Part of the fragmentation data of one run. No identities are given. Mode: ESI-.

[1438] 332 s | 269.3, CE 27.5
++++ 50-100%: 269.2
+++ 15-50%: 251.3
++ 4-15%: 225.3 254.2
+ 0-4%: 252.3 224.4 253.2 209.2 240.3 226.0 241.2 181.2 237.2 140.8

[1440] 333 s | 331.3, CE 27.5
++++ 50-100%: 313.3
+++ 15-50%: 314.3

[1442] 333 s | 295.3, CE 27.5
++++ 50-100%: 277.3 295.4
+++ 15-50%: 278.3
++ 4-15%: 251.2 292.4 291.4 282.2 190.9 286.6 238.0 189.3 111.1 237.3

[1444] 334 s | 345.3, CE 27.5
++++ 50-100%: 313.3
+++ 15-50%: 314.3
++ 4-15%: 331.3

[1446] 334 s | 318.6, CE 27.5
++++ 50-100%: 298.5
+++ 15-50%: 297.7 299.5
++ 4-15%: 285.5 300.3 284.8 303.1 273.3 304.1 287.0 318.7 275.0

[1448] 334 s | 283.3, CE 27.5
++++ 50-100%: 283.3 265.3
+++ 15-50%: 174.1 264.2
++ 4-15%: 187.1 163.2 199.1 266.3 262.5 189.1
+ 0-4%: 159.0 214.4 227.1 239.4

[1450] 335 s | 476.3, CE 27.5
++++ 50-100%: 279.3
++ 4-15%: 280.3

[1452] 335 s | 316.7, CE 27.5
++++ 50-100%: 297.6
+++ 15-50%: 296.9
++ 4-15%: 298.5

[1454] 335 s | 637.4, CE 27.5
++++ 50-100%: 318.5 317.5
+++ 15-50%: 505.4
++ 4-15%: 316.2

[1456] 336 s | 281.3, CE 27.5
++++ 50-100%: 281.4 263.4
+++ 15-50%: 253.4 260.1
++ 4-15%: 156.2 238.3 261.3 97.1 262.3 245.4 210.2 83.2 254.4
+ 0-4%: 248.1

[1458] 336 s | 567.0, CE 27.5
++++ 50-100%: 311.5 336.3 534.6 535.7 364.4
+++ 15-50%: 339.2 518.8 548.6 519.6 523.8 312.4 337.5 293.4 346.9 353.6 507.0 550.8 536.4

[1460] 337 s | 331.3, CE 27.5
++++ 50-100%: 313.3
+++ 15-50%: 314.3
++ 4-15%: 331.3

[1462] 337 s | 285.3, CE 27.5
++++ 50-100%: 266.3 267.3
++ 4-15%: 285.3 201.0 265.2

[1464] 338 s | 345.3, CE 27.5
++++ 50-100%: 313.3
+++ 15-50%: 314.4

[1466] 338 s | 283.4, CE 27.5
++++ 50-100%: 283.3 265.3
++ 4-15%: 266.2 226.2

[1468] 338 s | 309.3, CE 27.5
++++ 50-100%: 291.3
+++ 15-50%: 309.3 292.2
++ 4-15%: 185.0 265.3 154.9 262.8 183.3 197.2 208.9 293.6

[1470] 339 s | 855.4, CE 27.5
++++ 50-100%: 553.3 391.2
+++ 15-50%: 255.2 571.3 599.3 554.4
++ 4-15%: 297.0 301.4 392.2 240.9 778.3 437.2 572.4 256.4

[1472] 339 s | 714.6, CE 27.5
++++ 50-100%: 279.2
+++ 15-50%: 255.2 452.3
++ 4-15%: 280.3 534.6

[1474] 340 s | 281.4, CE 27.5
++++ 50-100%: 281.2 263.2
+++ 15-50%: 264.3 262.3
++ 4-15%: 250.3 237.0 110.9 97.0 235.5
+ 0-4%: 249.2 245.2

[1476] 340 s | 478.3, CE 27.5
++++ 50-100%: 281.4

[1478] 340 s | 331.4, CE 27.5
++++ 50-100%: 313.3
+++ 15-50%: 314.3

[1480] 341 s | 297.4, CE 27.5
++++ 50-100%: 279.2 297.3 183.0
+++ 15-50%: 282.3 280.2 281.0 253.3 294.3 184.0
++ 4-15%: 278.2 283.3 171.0 261.2 251.3 252.2 233.2 239.5 229.0

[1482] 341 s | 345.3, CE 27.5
++++ 50-100%: 313.3
+++ 15-50%: 314.3
++ 4-15%: 331.3

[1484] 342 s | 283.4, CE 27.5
++++ 50-100%: 283.4 265.3
+++ 15-50%: 264.3 174.1 199.2 187.1
++ 4-15%: 135.2 238.9 263.2 268.8 224.9 251.2 214.4 211.9 168.0 266.3 189.1 253.1

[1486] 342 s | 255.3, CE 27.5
++++ 50-100%: 255.2
+++ 15-50%: 237.2
+ 0-4%: 211.1 236.2 238.3 223.0 210.1 151.1 227.1 111.9 219.2 139.0

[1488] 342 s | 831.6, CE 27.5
++++ 50-100%: 553.4 699.6 741.6 391.2
+++ 15-50%: 255.2 575.3 571.4 554.4 277.2 241.0 297.0
++ 4-15%: 742.6 700.8 413.2 392.3 256.3 576.3 572.5

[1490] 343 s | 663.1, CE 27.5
++++ 50-100%: 629.6 630.5
+++ 15-50%: 281.3 643.6 632.6 404.4 283.3 392.4 379.5 631.5
++ 4-15%: 390.3 367.3 279.4 406.5 644.7 393.4 350.5 282.4

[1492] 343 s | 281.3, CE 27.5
++++ 50-100%: 263.2 281.2
+++ 15-50%: 262.3 264.3
++ 4-15%: 237.1 265.2 208.2 245.1 197.2

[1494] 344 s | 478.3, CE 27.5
++++ 50-100%: 281.2
++ 4-15%: 282.3

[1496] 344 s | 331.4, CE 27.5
++++ 50-100%: 313.4
++ 4-15%: 314.4

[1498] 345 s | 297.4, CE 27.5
++++ 50-100%: 279.4
+++ 15-50%: 297.3 183.0 281.2 282.2 280.5 268.2
++ 4-15%: 253.4 278.4 184.1 210.0 237.2 224.2 242.1 251.3 111.1 228.1 240.3

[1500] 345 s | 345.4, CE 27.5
++++ 50-100%: 313.2
+++ 15-50%: 314.2
++ 4-15%: 331.3

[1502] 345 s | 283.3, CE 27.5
++++ 50-100%: 265.2 283.2
+++ 15-50%: 174.2 264.1 199.0
++ 4-15%: 266.3 187.0 189.0 135.1 255.3 109.0 251.2 254.2 163.2 185.1 238.5 83.0 159.1

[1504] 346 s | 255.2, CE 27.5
++++ 50-100%: 255.2
++ 4-15%: 237.3
+ 0-4%: 223.2 210.1 236.3 110.8 238.1 228.9 197.1 211.1 207.4 240.1 199.2 224.0 155.3 161.6 222.1 227.1

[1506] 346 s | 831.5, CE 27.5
++++ 50-100%: 699.6 741.7 553.3
+++ 15-50%: 391.2 255.2 575.3
++ 4-15%: 554.4 571.3 700.6 742.7 241.1 277.3 297.0 413.3

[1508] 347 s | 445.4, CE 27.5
++++ 50-100%: 313.3
+++ 15-50%: 415.4 314.3
++ 4-15%: 427.4 191.0 416.4 295.3 428.4

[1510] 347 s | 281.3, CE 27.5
++++ 50-100%: 263.3 281.2
+++ 15-50%: 262.3 264.2
++ 4-15%: 189.1 183.0 125.2 197.2

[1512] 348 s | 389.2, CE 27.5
++++ 50-100%: 297.2 315.2

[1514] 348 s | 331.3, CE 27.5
++++ 50-100%: 313.2
+++ 15-50%: 314.3
++ 4-15%: 331.2

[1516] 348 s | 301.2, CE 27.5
++++ 50-100%: 257.2
++ 4-15%: 227.1 203.2 283.2

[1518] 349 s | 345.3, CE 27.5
++++ 50-100%: 313.3
+++ 15-50%: 314.3
++ 4-15%: 331.2

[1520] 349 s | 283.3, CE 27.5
++++ 50-100%: 265.3 283.3
+++ 15-50%: 174.0 199.1 264.2 158.9
++ 4-15%: 187.1 189.1 83.1 266.3 161.0 229.0 255.3 135.2 108.9 252.6 201.1 173.3

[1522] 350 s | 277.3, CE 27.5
++++ 50-100%: 233.2
+++ 15-50%: 259.2
++ 4-15%: 179.2

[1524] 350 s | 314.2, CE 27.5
++++ 50-100%: 229.1
+++ 15-50%: 314.1 295.3 193.0 256.0 297.3 263.0 230.1 271.0
++ 4-15%: 296.3 151.9 228.3 270.0 257.2 194.0

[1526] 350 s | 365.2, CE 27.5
++++ 50-100%: 273.1
+++ 15-50%: 291.1

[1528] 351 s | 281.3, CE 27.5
++++ 50-100%: 281.2 263.2
++ 4-15%: 262.1 264.2
+ 0-4%: 237.1

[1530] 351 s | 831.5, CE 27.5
++++ 50-100%: 699.6 553.2 741.7
+++ 15-50%: 391.3 255.2 571.3 554.4 575.2 277.3
++ 4-15%: 241.0 297.0 413.2 700.7 742.7 256.3 576.3 392.4 572.4

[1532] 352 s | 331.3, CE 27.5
++++ 50-100%: 313.3
+++ 15-50%: 314.3

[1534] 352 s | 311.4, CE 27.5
++++ 50-100%: 293.3
+++ 15-50%: 182.9 311.4 294.2
++ 4-15%: 184.0 248.3 267.2

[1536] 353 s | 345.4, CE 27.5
++++ 50-100%: 313.4
+++ 15-50%: 314.3

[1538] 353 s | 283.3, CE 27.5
++++ 50-100%: 283.3 265.4
+++ 15-50%: 264.4 187.0
++ 4-15%: 174.2 173.4 134.9 249.0 159.1 266.4 83.1 237.4 199.2 189.3 253.0 217.9
+ 0-4%: 160.8 146.0

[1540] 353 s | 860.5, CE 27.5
++++ 50-100%: 698.4 536.5 680.4
+++ 15-50%: 699.5
++ 4-15%: 255.3 681.7 537.4 578.8 579.8 417.3 280.5 842.4 297.0

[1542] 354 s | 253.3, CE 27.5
++++ 50-100%: 253.1
+++ 15-50%: 235.2
++ 4-15%: 209.2
+ 0-4%: 236.2

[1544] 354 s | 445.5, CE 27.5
++++ 50-100%: 313.3
+++ 15-50%: 415.4 314.3
++ 4-15%: 427.4 191.1 416.3 428.3

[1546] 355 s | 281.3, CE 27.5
++++ 50-100%: 263.2 281.3
++ 4-15%: 264.4 249.0 248.1 253.3 237.0 265.2 266.3 251.3 208.0 198.1

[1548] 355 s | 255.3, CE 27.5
++++ 50-100%: 255.3
+++ 15-50%: 237.3
++ 4-15%: 236.2
+ 0-4%: 211.1 185.1 110.9 194.9 227.1 225.5 240.1 210.2 212.0 193.3 197.0 209.3 226.3 181.8 252.2

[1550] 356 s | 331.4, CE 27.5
++++ 50-100%: 313.3
+++ 15-50%: 314.3
++ 4-15%: 331.2

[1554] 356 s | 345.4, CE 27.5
++++ 50-100%: 313.3
+++ 15-50%: 314.3

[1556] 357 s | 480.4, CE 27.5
++++ 50-100%: 409.4 424.3
++ 4-15%: 408.6 425.4 423.2

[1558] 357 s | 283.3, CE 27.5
++++ 50-100%: 283.3 265.3
+++ 15-50%: 264.2 174.1 135.1 158.9
++ 4-15%: 239.2 266.3 255.1 253.1 187.2 189.0 163.1 262.9 205.3 147.2 211.0 243.0

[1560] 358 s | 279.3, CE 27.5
++++ 50-100%: 261.2
++ 4-15%: 262.3 234.3 260.1 259.1

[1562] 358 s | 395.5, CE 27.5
++++ 50-100%: 351.2 377.4
+++ 15-50%: 337.3 378.5 376.5 303.3 363.3 336.4 331.3 338.3 366.3
++ 4-15%: 368.2 302.2 362.2 354.3 395.3 367.3 323.2

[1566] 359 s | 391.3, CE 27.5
++++ 50-100%: 299.2
+++ 15-50%: 317.2

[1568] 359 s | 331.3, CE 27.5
++++ 50-100%: 313.2
+++ 15-50%: 314.3
++ 4-15%: 331.2

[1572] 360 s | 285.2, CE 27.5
++++ 50-100%: 267.1 174.1
+++ 15-50%: 201.1
++ 4-15%: 268.3 189.1 265.2 173.4 123.0 159.0 161.1 83.0 175.1 135.1 149.1

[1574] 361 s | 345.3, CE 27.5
++++ 50-100%: 313.4
++ 4-15%: 314.3

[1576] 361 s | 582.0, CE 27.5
++++ 50-100%: 435.3
++ 4-15%: 461.2

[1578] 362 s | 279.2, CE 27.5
++++ 50-100%: 261.2
+++ 15-50%: 262.3
++ 4-15%: 279.3 259.2

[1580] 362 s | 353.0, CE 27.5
++++ 50-100%: 336.3 337.2 279.3
+++ 15-50%: 309.3 347.3 335.5 295.0 338.2 324.2 325.4
++ 4-15%: 277.8 296.0 235.3 320.1 261.5 283.0 293.1 269.1

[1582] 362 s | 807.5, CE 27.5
++++ 50-100%: 553.3 391.2
+++ 15-50%: 255.2 241.1 554.4 571.4 551.3
++ 4-15%: 253.2 297.1 389.2 392.3 256.3

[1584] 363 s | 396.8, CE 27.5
++++ 50-100%: 369.2
+++ 15-50%: 351.4 353.3 377.6 366.4 367.4 323.2 370.1 379.4
++ 4-15%: 255.2 279.3 352.5 378.5 365.3 354.2 303.0 356.0 341.1

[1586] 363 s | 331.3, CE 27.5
++++ 50-100%: 313.3
+++ 15-50%: 314.3

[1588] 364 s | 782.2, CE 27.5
++++ 50-100%: 749.3 731.2 476.4
+++ 15-50%: 761.1 750.2 652.4 283.4 751.5 732.3 649.7
++ 4-15%: 508.5 490.4 680.5 752.5 653.5 670.4 708.4 308.5

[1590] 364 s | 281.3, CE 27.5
++++ 50-100%: 262.3 281.2 263.3
++ 4-15%: 264.2 261.7 253.3 244.4 195.0 249.1 193.0 223.1 183.2 237.0 212.1 161.0 237.9 153.1

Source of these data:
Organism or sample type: Rattus norvegicus
Instrument: Thermo Q Exactive Orbitrap
Method: negative mode, reversed phase C18-PFP
Material: brain tissue
Sample: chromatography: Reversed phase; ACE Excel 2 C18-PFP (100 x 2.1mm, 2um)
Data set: Cocaine administration and withdrawal
